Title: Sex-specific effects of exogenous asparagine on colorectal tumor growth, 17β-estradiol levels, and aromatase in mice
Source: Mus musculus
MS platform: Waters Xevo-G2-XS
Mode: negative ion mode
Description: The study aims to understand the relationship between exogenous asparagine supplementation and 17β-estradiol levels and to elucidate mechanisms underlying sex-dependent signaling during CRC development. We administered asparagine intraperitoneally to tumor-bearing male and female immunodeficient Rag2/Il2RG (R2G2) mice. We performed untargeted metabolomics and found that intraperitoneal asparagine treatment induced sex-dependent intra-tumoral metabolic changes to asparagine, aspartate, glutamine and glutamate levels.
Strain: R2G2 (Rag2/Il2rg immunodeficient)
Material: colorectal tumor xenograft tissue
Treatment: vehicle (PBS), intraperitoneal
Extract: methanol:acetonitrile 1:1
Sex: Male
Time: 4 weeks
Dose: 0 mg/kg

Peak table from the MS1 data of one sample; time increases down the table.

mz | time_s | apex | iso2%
351.174 | 261 | 1.0e4 | -
283.077 | 264 | 1.2e4 | -
146.044 | 266 | 1.7e4 | -
182.030 | 269 | 9.2e3 | -
749.079 | 281 | 1.1e4 | 34
874.094 | 281 | 9.9e3 | 35
124.006 | 281 | 5.8e5 | 3
499.051 | 281 | 2.2e4 | 19
249.020 | 281 | 1.7e4 | 9
624.064 | 281 | 9.4e3 | 23
146.044 | 286 | 2.7e4 | -
116.070 | 287 | 9.8e3 | -
128.034 | 289 | 5.9e4 | -
180.065 | 290 | 1.2e4 | -
114.055 | 294 | 2.2e4 | -
156.991 | 295 | 1.4e5 | 6
352.945 | 295 | 7.3e4 | 17
450.922 | 295 | 3.6e4 | 28
254.968 | 295 | 3.1e4 | 14
338.928 | 295 | 1.8e4 | 21
646.874 | 295 | 1.2e4 | 51
548.898 | 295 | 1.6e4 | 36
436.905 | 295 | 9.8e3 | 29
142.973 | 295 | 1.4e4 | -
304.032 | 312 | 9.0e3 | -
135.029 | 318 | 2.0e4 | -
127.000 | 323 | 3.4e4 | -
291.007 | 323 | 3.2e4 | 2
373.010 | 323 | 2.5e4 | 2
209.003 | 323 | 1.6e4 | -
537.017 | 323 | 1.1e4 | 5
387.027 | 323 | 7.8e4 | 2
551.031 | 323 | 2.4e4 | 4
574.992 | 323 | 1.8e4 | 12
455.012 | 323 | 1.4e4 | 4
492.989 | 323 | 1.4e4 | -
633.034 | 323 | 1.3e4 | -
141.016 | 324 | 2.9e5 | 1
305.021 | 324 | 1.0e5 | -
223.019 | 324 | 6.5e4 | -
